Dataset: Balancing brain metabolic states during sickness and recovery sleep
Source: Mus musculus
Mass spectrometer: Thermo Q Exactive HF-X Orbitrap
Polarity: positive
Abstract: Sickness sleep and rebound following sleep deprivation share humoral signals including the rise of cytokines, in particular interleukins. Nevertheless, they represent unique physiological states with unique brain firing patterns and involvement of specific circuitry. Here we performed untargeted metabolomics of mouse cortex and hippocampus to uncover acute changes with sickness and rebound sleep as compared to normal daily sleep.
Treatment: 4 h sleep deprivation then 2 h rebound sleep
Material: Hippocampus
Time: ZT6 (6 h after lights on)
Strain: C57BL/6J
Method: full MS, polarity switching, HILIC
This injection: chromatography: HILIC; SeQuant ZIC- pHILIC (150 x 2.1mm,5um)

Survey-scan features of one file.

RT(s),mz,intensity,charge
425,130.086,9.1e6,-
426,212.095,1.6e8,-
426,124.100,4.9e7,-
426,194.084,1.3e7,-
426,72.081,1.1e7,-
426,77.091,8.4e6,-
427,104.070,2.0e7,-
427,214.091,6.7e6,1
428,124.100,6.1e7,-
429,118.086,9.6e7,1
429,72.081,1.2e7,1
429,77.091,8.8e6,-
430,104.071,2.0e7,-
430,130.086,1.5e7,1
433,104.070,2.1e7,-
433,116.070,2.0e7,-
435,122.084,4.6e7,-
437,122.084,1.8e8,1
438,117.074,1.5e7,1
439,116.070,3.4e8,1
440,116.070,3.5e8,1
440,70.065,1.2e7,1
440,121.081,6.8e6,-
442,122.084,2.5e8,1
443,116.070,3.6e8,1
444,122.084,2.4e8,1
445,116.071,2.9e8,-
446,104.070,1.5e7,-
449,171.113,8.4e6,-
451,104.070,2.7e7,-
453,171.113,8.2e6,-
454,114.091,9.5e6,-
456,104.070,2.8e7,-
456,152.057,1.1e7,1
456,284.098,9.7e6,1
460,192.108,5.1e7,-
461,118.086,7.5e6,-
461,138.082,6.8e6,-
462,162.112,7.3e8,1
462,163.116,5.7e7,1
462,174.085,9.7e6,-
462,247.057,8.2e6,1
463,146.117,3.3e7,-
464,182.081,7.0e7,1
464,184.088,4.4e7,1
464,167.061,6.7e6,1
465,212.095,1.8e8,1
465,192.108,7.8e7,-
465,161.092,2.6e7,-
465,145.099,1.3e7,1
466,160.133,3.1e7,1
466,165.054,1.1e7,-
468,146.117,5.2e7,1
469,114.091,9.0e6,-
470,171.113,7.5e6,-
473,149.023,7.0e6,-
478,104.071,3.3e7,1
478,118.086,1.0e7,-
481,175.108,2.4e7,1
486,310.113,2.8e7,1
486,274.092,2.1e7,1
486,292.102,1.0e7,1
487,332.095,8.7e6,1
490,118.086,7.5e6,-
494,192.050,6.9e6,1
497,120.065,3.4e7,-
497,313.143,1.5e7,1
497,223.096,1.1e7,-
497,107.070,8.6e6,-
497,122.081,7.8e6,1
497,91.054,6.6e6,-
499,214.091,7.5e6,-
500,258.110,1.9e7,-
500,177.039,7.8e6,1
501,126.022,2.0e7,-
501,102.055,1.6e7,1
502,120.065,1.7e8,1
502,121.069,8.3e6,1
502,74.060,7.7e6,1
504,102.055,1.9e7,1
505,258.110,1.4e8,-
507,194.084,7.8e6,-
507,118.086,7.7e6,-
508,126.022,4.3e8,1
508,104.107,1.6e7,-
508,114.091,8.9e6,-
511,258.074,8.6e6,-
513,126.022,8.6e8,1
513,104.107,5.8e7,-
513,143.048,3.8e7,-
513,127.025,2.1e7,-
513,501.065,9.8e6,1
513,258.122,6.8e6,-
514,251.036,1.0e8,1
514,167.048,1.6e7,-
514,626.080,8.2e6,-
514,376.051,7.5e6,-
515,258.110,3.2e9,1
515,184.073,2.3e7,-
515,362.083,1.4e7,-
515,284.106,1.3e7,1
515,126.010,6.7e6,-
516,104.107,6.6e7,1
516,262.103,1.4e7,2
516,125.000,1.0e7,-
516,259.107,8.2e6,-
516,515.212,7.2e6,-
517,126.022,6.3e8,1
517,258.116,2.6e7,-
518,258.145,1.2e7,1
518,258.120,8.3e6,-
519,132.064,2.5e7,-
519,132.073,2.3e7,-
519,389.179,9.3e6,-
520,133.080,2.2e8,-
520,132.065,4.0e7,1
521,132.073,4.5e7,-
521,132.067,1.0e7,-
523,132.064,4.8e7,1
524,133.074,8.9e7,1
524,90.055,7.1e7,1
525,132.088,4.8e7,1
525,114.066,2.9e7,-
525,132.085,1.1e7,-
526,263.146,1.9e8,1
526,132.074,7.2e7,-
526,132.073,4.6e7,-
526,132.071,1.3e7,-
527,348.070,1.3e8,1
527,132.089,5.2e7,1
527,132.068,1.6e7,-
528,132.065,5.2e7,-
528,136.062,6.7e6,-
529,132.079,6.0e7,1
529,132.069,1.3e7,-
530,132.080,4.4e7,-
530,132.064,3.9e7,-
530,132.083,1.5e7,-
530,132.082,1.1e7,-
531,132.089,3.4e7,-
531,132.080,3.1e7,-
533,129.066,9.2e7,1
533,130.050,4.4e7,-
534,217.129,9.2e6,-
535,615.174,6.6e6,1
536,308.091,4.8e8,1
536,212.095,5.9e7,1
536,332.561,5.7e7,2
536,123.055,7.2e6,-
536,179.048,7.1e6,-
537,130.050,7.5e8,-
537,664.115,5.4e7,1
537,148.060,2.6e7,-
538,84.044,1.5e8,1
538,148.079,1.2e8,1
539,102.055,1.5e7,-
539,130.062,7.2e6,-
540,148.060,2.1e8,-
540,148.079,1.4e8,1
540,101.071,2.1e7,1
540,147.080,1.7e7,1
540,147.062,1.7e7,-
540,293.145,7.9e6,1
540,147.081,6.9e6,-
542,130.050,1.0e9,1
542,84.044,2.0e8,1
542,131.053,5.7e7,1
542,147.090,1.6e7,-
542,147.073,1.5e7,-
543,104.070,6.1e7,-
544,84.044,2.0e8,-
544,87.044,1.9e7,-
544,147.080,1.3e7,-
544,190.071,1.3e7,1
544,147.080,1.3e7,-
544,130.062,7.7e6,-
544,130.053,7.1e6,-
544,130.053,6.6e6,-
545,146.092,8.8e6,-
546,148.060,1.0e9,1
546,87.044,8.2e7,-
546,86.060,7.9e7,-
546,149.064,5.8e7,1
546,102.055,3.7e7,1
546,105.074,3.2e7,-
546,69.033,9.0e6,-
546,154.074,6.9e6,-
547,184.073,6.5e7,-
548,165.088,6.9e6,-
549,104.070,1.0e9,1
550,86.060,1.5e8,1
550,87.044,1.3e8,1
550,69.033,1.4e7,1
552,104.070,9.6e8,1
553,104.070,8.7e8,-
553,86.060,1.3e8,1
553,176.103,9.8e6,1
553,184.070,7.8e6,-
554,87.044,1.1e8,1
554,134.045,3.6e7,-
